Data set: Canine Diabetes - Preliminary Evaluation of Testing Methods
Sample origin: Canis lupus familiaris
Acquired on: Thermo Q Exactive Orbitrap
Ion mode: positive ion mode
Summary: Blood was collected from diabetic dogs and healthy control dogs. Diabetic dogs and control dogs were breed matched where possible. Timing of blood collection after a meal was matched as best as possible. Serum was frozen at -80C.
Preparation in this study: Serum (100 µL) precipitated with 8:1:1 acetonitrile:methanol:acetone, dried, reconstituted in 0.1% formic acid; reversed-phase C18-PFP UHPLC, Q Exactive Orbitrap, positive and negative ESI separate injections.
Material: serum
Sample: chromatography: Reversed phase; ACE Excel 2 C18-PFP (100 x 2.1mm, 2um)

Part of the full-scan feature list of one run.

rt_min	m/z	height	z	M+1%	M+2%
7.42	201.033	4.9e5	2	21	-
7.43	189.525	7.6e5	2	18	-
7.43	160.075	6.4e5	1	11	-
7.43	197.128	4.1e5	1	11	-
7.43	88.023	2.6e5	-	-	-
7.44	232.154	9.5e5	1	13	-
7.44	74.060	3.3e5	-	-	-
7.44	89.507	1.0e6	-	-	-
7.44	279.079	3.5e5	1	16	4
7.44	184.075	2.4e5	1	19	-
7.45	77.999	1.7e5	-	-	-
7.45	83.517	1.7e5	-	-	-
7.46	231.170	3.1e5	1	11	-
7.46	307.977	1.8e5	-	-	-
7.46	91.524	1.7e5	-	-	-
7.46	136.112	4.2e5	1	11	-
7.46	223.107	2.3e5	-	-	-
7.47	152.036	1.3e6	2	16	-
7.47	206.044	1.0e6	1	9	-
7.47	140.528	4.2e5	-	-	-
7.47	131.523	1.9e5	-	-	-
7.47	103.031	2.8e5	-	-	-
7.47	83.517	1.9e5	-	-	-
7.47	232.117	1.9e5	-	-	-
7.49	82.022	4.8e5	-	-	-
7.49	216.068	2.7e5	1	11	-
7.49	102.007	1.9e5	-	-	-
7.49	179.068	1.9e5	-	-	-
7.49	77.999	1.7e5	-	-	-
7.51	89.507	9.8e5	-	-	-
7.51	281.112	2.8e5	1	16	-
7.51	117.091	1.9e5	-	-	-
7.51	172.102	1.7e5	-	-	-
7.51	183.112	5.6e5	1	10	-
7.52	211.107	1.7e5	-	-	-
7.52	218.081	1.0e6	1	13	-
7.53	194.175	2.3e5	-	-	-
7.53	179.581	1.9e5	2	21	-
7.53	413.140	1.8e5	1	23	-
7.53	89.507	1.1e6	-	-	-
7.53	349.182	3.9e5	1	15	-
7.53	327.200	2.9e5	1	19	-
7.53	180.099	2.0e5	-	-	-
7.53	243.182	2.7e5	-	-	-
7.53	91.524	1.6e5	-	-	-
7.54	217.097	3.1e5	1	10	-
7.54	110.522	6.2e5	-	-	-
7.54	111.537	3.6e5	-	-	-
7.56	179.072	3.2e5	2	23	-
7.56	296.160	1.8e5	1	17	-
7.56	111.522	1.8e5	-	-	-
7.56	114.091	4.4e5	1	8	-
7.56	102.061	1.9e5	-	-	-
7.57	128.049	3.3e5	-	-	-
7.57	82.022	4.5e5	-	-	-
7.57	185.023	2.9e5	-	-	-
7.57	215.125	1.7e5	-	-	-
7.57	186.018	1.6e5	-	-	-
7.58	131.106	2.5e5	1	10	-
7.58	73.065	2.4e5	-	-	-
7.58	83.517	1.8e5	-	-	-
7.58	224.091	5.3e5	1	12	-
7.58	166.143	2.1e5	-	-	-
7.59	123.049	2.2e5	-	-	-
7.59	183.112	9.3e5	1	9	-
7.59	82.022	4.3e5	-	-	-
7.59	83.517	1.8e5	-	-	-
7.60	211.107	2.0e5	-	-	-
7.60	169.085	2.0e5	-	-	-
7.60	155.118	1.7e5	-	-	-
7.61	79.018	8.0e5	-	-	-
7.61	95.044	2.3e5	-	-	-
7.61	264.141	1.8e5	-	-	-
7.61	261.122	1.3e6	1	17	-
7.61	232.117	2.3e5	-	-	-
7.62	134.093	2.1e5	-	-	-
7.62	108.536	1.7e5	-	-	-
7.62	74.023	1.3e6	1	6	-
7.62	230.097	9.1e5	-	-	-
7.62	224.070	5.7e5	-	-	-
7.62	204.785	5.0e5	-	-	-
7.62	411.192	4.5e5	-	-	-
7.62	162.110	4.1e5	-	-	-
7.62	190.083	2.9e5	-	-	-
7.62	119.089	2.0e5	-	-	-
7.62	143.072	1.3e6	1	13	-
7.62	70.012	9.6e5	-	-	-
7.62	205.404	7.7e5	-	-	-
7.62	142.065	4.6e5	-	-	-
7.63	115.053	8.2e5	1	10	8
7.63	151.544	7.6e5	-	-	-
7.63	281.113	4.4e5	-	-	-
7.63	305.021	3.3e5	-	-	-
7.63	360.201	3.0e5	-	-	-
7.63	175.087	2.1e5	-	-	-
7.63	170.060	8.5e5	1	11	-
7.63	243.053	8.2e5	-	-	-
7.63	447.132	7.1e5	-	-	-
7.63	249.060	4.8e5	-	-	-
7.63	204.090	4.8e5	-	-	-
7.63	651.222	4.1e5	1	24	-
7.63	237.086	3.7e5	-	-	-
7.63	346.154	3.4e5	-	-	-
7.63	158.059	3.4e5	-	-	-
7.63	77.038	3.2e5	-	-	-
7.63	219.075	2.6e5	-	-	-
7.63	632.249	2.3e5	2	52	-
7.63	231.113	2.0e5	-	-	-
7.63	221.092	9.7e5	1	13	-
7.63	203.083	3.8e5	-	-	-
7.63	157.076	3.4e5	-	-	-
7.64	89.506	1.2e6	-	-	-
7.64	142.539	4.6e5	-	-	-
7.64	204.787	2.5e5	-	-	-
7.64	173.070	2.3e5	-	-	-
7.64	161.079	2.1e5	-	-	-
7.65	217.096	1.2e6	1	12	-
7.65	111.541	9.2e5	-	-	-
7.65	314.086	1.9e5	-	-	-
7.65	89.507	9.7e5	-	-	-
7.65	138.055	9.6e5	-	-	-
7.65	120.044	6.8e5	-	-	-
7.65	113.035	2.4e5	-	-	-
7.65	193.143	2.0e5	-	-	-
7.65	286.138	2.4e5	-	-	-
7.66	89.507	9.8e5	-	-	-
7.66	215.125	2.9e5	-	-	-
7.68	91.524	1.6e5	-	-	-
7.68	124.076	2.7e5	-	-	-
7.68	155.528	3.3e5	-	-	-
7.68	144.044	2.9e5	1	10	-
7.68	164.534	2.3e5	2	15	-
7.69	162.055	3.0e5	1	8	-
7.69	204.122	2.4e5	-	-	-
7.69	226.105	2.8e5	1	9	-
7.69	79.018	5.4e5	-	-	-
7.69	144.102	1.7e5	-	-	-
7.70	388.253	9.6e5	1	20	3
7.70	185.128	4.6e5	1	10	-
7.70	264.142	2.4e5	-	-	-
7.70	393.208	1.9e5	1	22	-
7.71	243.182	4.2e5	2	32	-
7.71	92.522	5.8e5	-	-	-
7.71	82.022	5.1e5	-	-	-
7.71	152.533	2.2e5	-	-	-
7.71	95.044	1.8e5	-	-	-
7.72	89.507	1.2e6	-	-	-
7.72	100.029	3.6e5	-	-	-
7.72	70.012	1.2e6	-	-	-
7.72	102.007	2.5e5	-	-	-
7.72	83.517	1.7e5	-	-	-
7.72	77.999	1.7e5	-	-	-
7.73	102.061	2.3e5	-	-	-
7.74	111.117	3.5e5	1	9	-
7.74	174.112	5.0e5	1	11	-
7.74	251.102	1.9e5	-	-	-
7.75	102.006	2.2e5	-	-	-
7.75	295.128	1.0e6	1	15	-
7.77	227.138	3.1e5	1	13	-
7.77	226.104	2.9e5	1	8	-
7.77	83.517	1.9e5	-	-	-
7.77	91.024	3.1e5	-	-	-
7.77	102.061	2.1e5	-	-	-
7.79	98.984	2.4e5	-	-	-
7.80	89.507	1.2e6	-	-	-
7.80	287.160	1.7e5	2	35	-
7.80	77.999	1.7e5	-	-	-
7.81	158.096	6.6e5	1	12	-
7.82	250.052	3.8e5	1	13	-
7.82	175.107	3.0e5	1	9	-
7.82	132.102	2.7e5	-	-	-
7.82	82.022	5.7e5	-	-	-
7.82	144.081	2.1e5	-	-	-
7.82	221.169	1.7e5	2	31	-
7.82	102.006	2.2e5	-	-	-
7.84	244.154	3.1e5	1	16	-
7.84	83.517	2.3e5	-	-	-
7.85	216.101	9.6e5	1	16	-
7.85	432.279	5.6e5	1	22	5
7.85	141.044	2.5e5	-	-	-
7.85	91.524	1.7e5	-	-	-
7.85	77.999	1.6e5	-	-	-
7.86	267.119	2.7e5	1	11	-
7.87	185.128	9.5e5	1	8	-
7.87	209.078	3.0e5	-	-	-
7.87	169.086	2.4e5	1	12	-
7.87	83.517	1.8e5	-	-	-
7.87	204.065	1.1e6	1	11	-
7.88	190.143	3.3e5	1	11	-
7.88	114.091	2.6e5	1	12	-
7.88	167.065	3.3e5	2	16	-
7.88	160.097	2.7e5	1	5	-
7.88	168.562	1.7e5	-	-	-
7.88	180.070	1.1e6	2	17	-
7.88	82.022	5.5e5	-	-	-
7.88	77.999	1.7e5	-	-	-
7.89	241.117	1.8e5	-	-	-
7.89	89.507	1.2e6	-	-	-
7.90	90.507	1.7e5	-	-	-
7.91	82.022	5.6e5	-	-	-
7.91	102.005	2.2e5	-	-	-
7.91	83.517	2.0e5	-	-	-
7.92	164.534	2.4e5	2	15	-
7.92	186.956	1.9e5	-	-	-
7.92	208.060	6.4e5	1	11	-
7.92	245.185	5.7e5	1	14	-
7.92	168.113	3.6e5	1	10	-
7.93	219.112	2.1e5	1	15	-
7.93	89.507	1.1e6	-	-	-
7.93	216.138	9.0e5	1	15	-
7.93	180.065	3.6e5	1	9	-
7.94	99.014	3.0e5	-	-	-
7.94	82.022	5.2e5	-	-	-
7.95	265.118	1.6e5	1	15	-
7.96	192.105	4.1e5	1	12	-
7.96	160.133	2.0e5	-	-	-
7.97	89.507	1.2e6	-	-	-
7.97	79.018	4.2e5	-	-	-
7.97	267.120	2.5e5	1	15	-
7.97	247.143	1.2e6	1	16	-
7.97	269.125	5.5e5	1	15	-
7.98	83.517	2.0e5	-	-	-
7.98	476.306	3.6e5	1	26	-
7.98	337.088	2.0e5	1	17	-
7.99	321.089	7.4e5	1	15	-
7.99	377.144	4.2e5	1	23	-
7.99	144.080	3.6e5	1	14	-
8.01	136.112	2.4e5	1	12	-
8.01	82.022	5.3e5	-	-	-
8.01	147.031	1.6e5	-	-	-
8.02	155.117	3.6e5	1	9	-
8.02	267.120	2.6e5	1	12	-
8.03	89.507	1.2e6	-	-	-
8.03	197.078	1.9e5	-	-	-
8.04	228.101	4.4e5	1	15	-
8.04	83.517	1.7e5	-	-	-
8.04	128.107	1.0e6	1	8	-
8.04	132.102	2.9e5	-	-	-
8.05	147.560	7.4e5	-	-	-
8.05	82.022	5.8e5	-	-	-
8.05	156.102	5.1e5	1	11	-
8.05	168.073	2.1e5	2	19	-
8.06	149.023	2.6e5	1	11	-
8.06	243.133	2.1e5	1	12	-
8.06	83.517	2.1e5	-	-	-
8.06	79.018	4.1e5	-	-	-
8.07	102.006	2.5e5	-	-	-
8.08	245.185	2.3e5	1	13	-
8.08	269.135	1.9e5	1	19	-
8.09	275.138	1.8e5	1	23	-
8.09	160.097	5.4e5	-	-	-
8.09	140.552	2.6e5	-	-	-
8.10	79.018	4.6e5	-	-	-
8.10	114.091	2.3e5	-	-	-
8.10	520.332	2.1e5	1	23	-
8.10	146.093	4.1e5	-	-	-
8.10	169.052	3.3e5	-	-	-
8.10	130.065	1.8e5	-	-	-
8.11	74.024	2.6e5	-	-	-
8.11	316.211	1.7e5	1	25	-
8.11	169.076	4.7e5	1	14	-
8.11	173.107	4.3e5	-	-	-
8.11	189.565	1.8e5	-	-	-
8.11	171.091	8.0e5	1	10	-
8.12	329.156	2.8e5	1	16	-
8.12	219.112	3.6e5	-	-	-
8.13	99.014	2.8e5	-	-	-
8.13	82.022	5.1e5	-	-	-
8.13	79.018	4.3e5	-	-	-
8.13	83.517	2.3e5	-	-	-
8.13	442.265	1.7e5	1	22	-
8.13	373.174	1.6e5	2	40	-
8.14	89.507	1.2e6	-	-	-
8.15	166.086	2.5e5	1	11	-
8.15	169.086	2.1e5	1	10	-
8.15	89.507	1.2e6	-	-	-
8.16	79.018	3.6e5	-	-	-
8.16	249.243	2.9e5	-	-	-
8.16	82.022	5.4e5	-	-	-
8.16	102.007	2.6e5	-	-	-
8.17	83.517	2.1e5	-	-	-
8.17	89.507	1.3e6	-	-	-
8.17	211.143	3.1e5	1	12	-
8.17	90.507	2.1e5	-	-	-
8.18	239.138	2.3e5	1	14	-
8.19	102.062	2.3e5	-	-	-
8.19	89.507	1.2e6	-	-	-
8.20	267.120	2.7e5	1	14	-
8.20	248.221	1.8e5	1	15	-
8.20	79.018	3.8e5	-	-	-
8.22	79.018	4.2e5	-	-	-
8.22	211.094	2.3e5	1	12	-
8.22	249.494	2.1e5	-	-	-
8.22	211.144	4.6e5	1	11	-
8.22	269.135	1.9e5	1	15	-
8.23	170.117	6.0e5	1	9	-
8.23	188.128	6.0e5	1	12	-
8.23	155.546	1.7e5	1	15	-
8.23	168.073	1.2e6	2	18	-
8.23	86.096	6.3e5	1	7	-
8.23	156.565	5.4e5	2	12	-
8.23	148.061	4.4e5	-	-	-
8.23	210.110	2.7e5	-	-	-
8.23	253.085	2.6e5	-	-	-
8.24	89.507	1.2e6	-	-	-
8.24	196.094	3.4e5	-	-	-
8.24	77.999	1.7e5	-	-	-
8.25	120.056	6.0e5	1	7	-
8.25	263.138	6.0e5	1	17	-
8.25	206.063	1.7e5	-	-	-
8.26	89.507	1.2e6	-	-	-
8.27	157.544	1.0e6	2	17	-
8.27	146.036	2.1e5	-	-	-
8.27	334.016	5.0e5	-	-	-
8.27	137.031	4.0e5	-	-	-
8.28	133.052	2.0e5	1	11	-
8.28	134.060	3.5e5	-	-	-
8.29	83.517	1.9e5	-	-	-
8.29	252.086	1.7e5	1	13	-
8.29	102.006	2.4e5	-	-	-
8.29	132.044	1.8e5	1	18	-
8.30	95.044	2.1e5	-	-	-
8.30	82.022	5.3e5	-	-	-
8.31	334.139	1.8e5	1	18	-
8.31	83.517	2.2e5	-	-	-
8.31	82.022	5.4e5	-	-	-
8.32	79.018	3.5e5	-	-	-
8.32	236.164	1.8e5	1	16	-
8.33	83.517	2.2e5	-	-	-
8.33	89.507	1.2e6	-	-	-
8.34	79.018	3.5e5	-	-	-
8.34	329.079	5.7e5	1	14	-
8.34	271.115	3.7e5	1	15	-
8.35	95.044	2.3e5	-	-	-
8.35	137.132	1.8e5	1	13	-
8.35	89.507	1.3e6	-	-	-
8.35	186.018	1.8e5	-	-	-
8.36	82.022	6.0e5	-	-	-
8.36	83.517	2.4e5	-	-	-
8.36	90.507	1.8e5	-	-	-
8.36	234.131	3.3e5	1	16	-
8.36	102.006	2.8e5	-	-	-
8.37	82.022	6.0e5	-	-	-
8.37	227.127	1.9e5	1	16	-
8.37	209.114	3.4e5	1	9	-
8.38	194.115	1.1e6	1	10	-
8.38	150.127	2.4e5	1	12	-
8.39	329.079	3.8e5	1	15	-
8.39	168.109	1.6e5	2	34	-
8.39	83.517	2.1e5	-	-	-
8.39	89.507	1.3e6	-	-	-
8.39	248.073	4.4e5	1	14	3
8.40	102.061	2.8e5	-	-	-
8.41	295.115	3.8e5	1	16	-
8.41	79.018	3.6e5	-	-	-
8.41	205.097	4.3e5	1	15	-
8.41	90.507	1.7e5	-	-	-
8.41	95.044	2.1e5	-	-	-
8.42	273.167	3.5e5	1	14	-
8.42	251.185	2.7e5	-	-	-
8.42	172.133	6.7e5	-	-	-
8.42	82.022	6.0e5	-	-	-
8.42	204.123	1.9e5	-	-	-
8.42	208.133	1.7e5	1	14	-
8.43	83.517	2.1e5	-	-	-
8.43	271.115	4.4e5	1	12	-
8.44	156.536	1.7e5	2	24	-
8.44	192.065	5.3e5	1	10	-
8.44	79.018	3.3e5	-	-	-
8.45	118.068	3.3e5	1	7	7
8.45	164.074	6.5e5	1	5	6
8.45	130.050	6.0e5	1	5	-
8.45	147.047	4.7e5	-	-	-
8.45	152.038	3.6e5	2	14	-
8.45	143.032	3.4e5	-	-	-
8.45	160.079	2.8e5	-	-	-
8.45	184.059	1.8e5	-	-	-
8.46	355.074	2.6e5	1	23	-
8.47	182.128	3.7e5	1	12	-
8.47	79.018	3.7e5	-	-	-
8.47	169.086	1.7e5	-	-	-
8.47	90.977	1.7e5	-	-	-
8.48	90.507	1.7e5	-	-	-
8.48	89.507	1.2e6	-	-	-
8.49	79.018	3.3e5	-	-	-
8.49	229.141	2.4e5	-	-	-
8.49	270.079	8.1e5	1	15	4
8.49	83.517	2.2e5	-	-	-
8.50	149.059	2.9e5	-	-	-
8.50	459.256	2.4e5	1	22	-
8.50	207.159	2.4e5	-	-	-
8.50	317.149	2.1e5	1	23	-
8.50	174.091	2.0e5	-	-	-
8.51	132.029	6.8e5	1	5	-
8.51	88.039	5.1e5	-	-	-
8.51	197.008	4.0e5	1	3	-
8.51	170.034	3.7e5	2	11	-
8.51	102.007	2.4e5	-	-	-
8.51	256.078	2.4e5	-	-	-
8.51	228.990	1.8e5	-	-	-
